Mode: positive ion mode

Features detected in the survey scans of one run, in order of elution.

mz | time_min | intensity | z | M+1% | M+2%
108.515 | 2.57 | 8.1e0 | - | - | -
178.992 | 2.58 | 1.7e1 | - | - | -
306.885 | 2.60 | 1.3e1 | - | - | -
153.125 | 2.60 | 5.1e0 | - | - | -
313.902 | 2.64 | 1.3e1 | - | - | -
161.972 | 2.64 | 9.9e0 | - | - | -
183.919 | 2.64 | 6.1e0 | - | - | -
281.054 | 2.65 | 2.3e1 | - | - | -
158.083 | 2.65 | 1.8e1 | - | - | -
379.844 | 2.67 | 1.3e1 | - | - | -
100.959 | 2.69 | 2.0e1 | - | - | -
313.902 | 2.69 | 1.3e1 | - | - | -
128.031 | 2.69 | 1.2e1 | - | - | -
103.965 | 2.69 | 1.1e1 | - | - | -
340.796 | 2.69 | 5.2e0 | - | - | -
377.847 | 2.70 | 1.2e1 | - | - | -
118.961 | 2.70 | 9.1e0 | - | - | -
302.841 | 2.72 | 1.4e1 | - | - | -
110.979 | 2.72 | 1.3e1 | - | - | -
124.956 | 2.72 | 1.0e1 | - | - | -
102.958 | 2.72 | 9.1e0 | - | - | -
109.513 | 2.72 | 6.1e0 | - | - | -
331.845 | 2.72 | 6.1e0 | - | - | -
188.975 | 2.74 | 1.0e1 | - | - | -
211.428 | 2.74 | 6.1e0 | - | - | -
155.006 | 2.75 | 1.4e1 | - | - | -
258.887 | 2.75 | 7.1e0 | - | - | -
146.962 | 2.77 | 1.0e1 | - | - | -
250.863 | 2.77 | 9.1e0 | - | - | -
349.870 | 2.77 | 4.1e0 | - | - | -
382.842 | 2.79 | 2.4e1 | - | - | -
135.970 | 2.79 | 1.7e1 | - | - | -
383.840 | 2.79 | 1.6e1 | - | - | -
253.855 | 2.79 | 8.1e0 | - | - | -
103.960 | 2.79 | 8.1e0 | - | - | -
281.050 | 2.82 | 1.8e1 | - | - | -
121.958 | 2.82 | 6.1e0 | - | - | -
287.842 | 2.82 | 4.8e0 | - | - | -
304.855 | 2.84 | 9.5e0 | - | - | -
263.891 | 2.84 | 6.1e0 | - | - | -
116.969 | 2.86 | 1.5e1 | - | - | -
270.868 | 2.86 | 1.0e1 | - | - | -
525.678 | 2.86 | 4.1e0 | - | - | -
153.961 | 2.87 | 1.3e1 | - | - | -
489.728 | 2.87 | 8.1e0 | - | - | -
211.432 | 2.87 | 6.1e0 | - | - | -
101.097 | 2.87 | 6.1e0 | - | - | -
440.870 | 2.87 | 5.1e0 | - | - | -
223.989 | 2.89 | 8.1e0 | - | - | -
437.771 | 2.89 | 7.1e0 | - | - | -
112.014 | 2.91 | 2.4e1 | - | - | -
100.476 | 2.91 | 9.1e0 | - | - | -
149.989 | 2.91 | 5.1e0 | - | - | -
391.286 | 2.92 | 1.1e1 | - | - | -
195.994 | 2.92 | 7.1e0 | - | - | -
108.963 | 2.94 | 2.3e1 | - | - | -
333.820 | 2.94 | 5.9e0 | - | - | -
112.956 | 2.96 | 2.0e1 | - | - | -
184.925 | 2.96 | 9.1e0 | - | - | -
301.857 | 2.96 | 8.1e0 | - | - | -
380.840 | 2.98 | 2.4e1 | - | - | -
182.964 | 2.98 | 2.3e1 | - | - | -
135.973 | 2.98 | 1.2e1 | - | - | -
108.514 | 2.98 | 1.2e1 | - | - | -
127.973 | 2.98 | 5.1e0 | - | - | -
159.967 | 2.99 | 2.1e1 | - | - | -
298.853 | 2.99 | 1.2e1 | - | - | -
245.886 | 2.99 | 8.1e0 | - | - | -
220.434 | 2.99 | 7.1e0 | - | - | -
162.055 | 3.01 | 2.4e1 | - | - | -
382.835 | 3.01 | 2.1e1 | - | - | -
118.960 | 3.01 | 9.7e0 | - | - | -
189.928 | 3.01 | 8.1e0 | - | - | -
297.083 | 3.03 | 2.4e1 | - | - | -
376.846 | 3.03 | 9.1e0 | - | - | -
155.006 | 3.04 | 1.4e1 | - | - | -
223.070 | 3.04 | 1.0e1 | - | - | -
202.422 | 3.06 | 6.1e0 | - | - | -
456.749 | 3.06 | 4.1e0 | - | - | -
135.971 | 3.08 | 2.2e1 | - | - | -
114.968 | 3.08 | 1.9e1 | - | - | -
112.959 | 3.08 | 1.8e1 | - | - | -
187.925 | 3.08 | 1.7e1 | - | - | -
103.964 | 3.08 | 1.0e1 | - | - | -
124.957 | 3.09 | 1.7e1 | - | - | -
153.958 | 3.09 | 1.2e1 | - | - | -
144.967 | 3.11 | 1.6e1 | - | - | -
158.000 | 3.11 | 1.2e1 | - | - | -
293.886 | 3.11 | 6.1e0 | - | - | -
257.847 | 3.13 | 6.1e0 | - | - | -
281.046 | 3.15 | 1.8e1 | - | - | -
145.926 | 3.15 | 1.7e1 | - | - | -
142.961 | 3.15 | 1.4e1 | - | - | -
100.960 | 3.16 | 2.6e1 | - | - | -
147.947 | 3.16 | 2.2e1 | - | - | -
201.007 | 3.16 | 7.1e0 | - | - | -
195.912 | 3.16 | 7.1e0 | - | - | -
171.147 | 3.16 | 5.1e0 | - | - | -
126.968 | 3.18 | 1.6e1 | - | - | -
146.958 | 3.18 | 1.2e1 | - | - | -
144.963 | 3.18 | 1.2e1 | - | - | -
118.961 | 3.21 | 1.2e1 | - | - | -
128.034 | 3.21 | 9.1e0 | - | - | -
380.840 | 3.25 | 2.0e1 | - | - | -
384.836 | 3.26 | 2.0e1 | - | - | -
112.955 | 3.28 | 1.5e1 | - | - | -
178.990 | 3.30 | 2.1e1 | - | - | -
126.972 | 3.30 | 1.5e1 | - | - | -
102.505 | 3.30 | 1.4e1 | - | - | -
153.126 | 3.30 | 1.1e1 | - | - | -
377.843 | 3.32 | 1.3e1 | - | - | -
156.969 | 3.32 | 1.1e1 | - | - | -
313.896 | 3.32 | 1.0e1 | - | - | -
182.964 | 3.33 | 2.4e1 | - | - | -
267.894 | 3.33 | 1.5e1 | - | - | -
185.929 | 3.33 | 9.1e0 | - | - | -
383.836 | 3.37 | 1.7e1 | - | - | -
117.933 | 3.37 | 1.6e1 | - | - | -
124.958 | 3.37 | 1.4e1 | - | - | -
147.950 | 3.38 | 1.6e1 | - | - | -
145.051 | 3.43 | 1.9e1 | - | - | -
223.060 | 3.43 | 1.7e1 | - | - | -
127.040 | 3.43 | 8.1e0 | - | - | -
126.971 | 3.47 | 1.1e1 | - | - | -
128.032 | 3.49 | 5.1e0 | - | - | -
135.967 | 3.50 | 1.8e1 | - | - | -
388.833 | 3.50 | 7.1e0 | - | - | -
185.984 | 3.52 | 2.5e1 | - | - | -
153.127 | 3.52 | 1.1e1 | - | - | -
108.964 | 3.54 | 2.0e1 | - | - | -
305.983 | 3.54 | 1.1e1 | - | - | -
124.960 | 3.54 | 1.0e1 | - | - | -
171.146 | 3.54 | 6.1e0 | - | - | -
380.844 | 3.55 | 1.8e1 | - | - | -
281.054 | 3.55 | 1.4e1 | - | - | -
333.820 | 3.55 | 6.1e0 | - | - | -
382.843 | 3.57 | 2.1e1 | - | - | -
126.967 | 3.59 | 1.8e1 | - | - | -
252.857 | 3.60 | 1.0e1 | - | - | -
116.977 | 3.60 | 9.7e0 | - | - | -
108.961 | 3.62 | 1.9e1 | - | - | -
300.858 | 3.62 | 1.4e1 | - | - | -
102.009 | 3.62 | 1.2e1 | - | - | -
158.007 | 3.62 | 9.1e0 | - | - | -
187.921 | 3.64 | 1.8e1 | - | - | -
130.158 | 3.64 | 1.8e1 | - | - | -
272.872 | 3.64 | 1.2e1 | - | - | -
254.859 | 3.64 | 1.0e1 | - | - | -
118.962 | 3.66 | 1.1e1 | - | - | -
111.972 | 3.66 | 6.1e0 | - | - | -
383.842 | 3.67 | 1.8e1 | - | - | -
306.880 | 3.67 | 1.5e1 | - | - | -
159.968 | 3.67 | 1.2e1 | - | - | -
452.754 | 3.67 | 5.1e0 | - | - | -
385.835 | 3.69 | 1.5e1 | - | - | -
155.004 | 3.69 | 1.4e1 | - | - | -
401.736 | 3.71 | 6.9e0 | - | - | -
135.968 | 3.74 | 2.0e1 | - | - | -
147.951 | 3.74 | 1.8e1 | - | - | -
116.965 | 3.74 | 1.6e1 | - | - | -
185.988 | 3.76 | 2.3e1 | - | - | -
223.988 | 3.76 | 1.5e1 | - | - | -
100.959 | 3.77 | 2.2e1 | - | - | -
380.835 | 3.77 | 2.0e1 | - | - | -
281.048 | 3.77 | 1.8e1 | - | - | -
384.832 | 3.77 | 1.5e1 | - | - | -
313.908 | 3.77 | 1.4e1 | - | - | -
298.857 | 3.77 | 1.3e1 | - | - | -
184.923 | 3.77 | 1.1e1 | - | - | -
179.990 | 3.79 | 8.1e0 | - | - | -
110.953 | 3.79 | 7.1e0 | - | - | -
384.839 | 3.81 | 1.9e1 | - | - | -
124.957 | 3.81 | 1.4e1 | - | - | -
185.924 | 3.81 | 1.1e1 | - | - | -
178.988 | 3.83 | 2.5e1 | - | - | -
144.970 | 3.83 | 1.5e1 | - | - | -
153.129 | 3.83 | 1.2e1 | - | - | -
110.979 | 3.83 | 9.1e0 | - | - | -
382.845 | 3.84 | 2.0e1 | - | - | -
424.129 | 3.84 | 4.1e0 | - | - | -
126.963 | 3.88 | 1.4e1 | - | - | -
201.011 | 3.89 | 7.1e0 | - | - | -
135.972 | 3.91 | 2.4e1 | - | - | -
183.920 | 3.91 | 8.1e0 | - | - | -
146.961 | 3.91 | 7.1e0 | - | - | -
403.109 | 3.94 | 1.9e1 | - | - | -
153.125 | 3.94 | 1.1e1 | - | - | -
145.049 | 3.96 | 2.0e1 | - | - | -
376.837 | 3.96 | 6.1e0 | - | - | -
102.008 | 3.98 | 1.2e1 | - | - | -
391.279 | 4.00 | 9.1e0 | - | - | -
224.063 | 4.00 | 9.1e0 | - | - | -
155.003 | 4.01 | 1.7e1 | - | - | -
112.015 | 4.03 | 2.2e1 | - | - | -
111.020 | 4.05 | 2.3e1 | - | - | -
298.855 | 4.05 | 1.3e1 | - | - | -
211.429 | 4.05 | 9.1e0 | - | - | -
189.928 | 4.05 | 7.4e0 | - | - | -
103.962 | 4.06 | 1.3e1 | - | - | -
184.921 | 4.06 | 1.1e1 | - | - | -
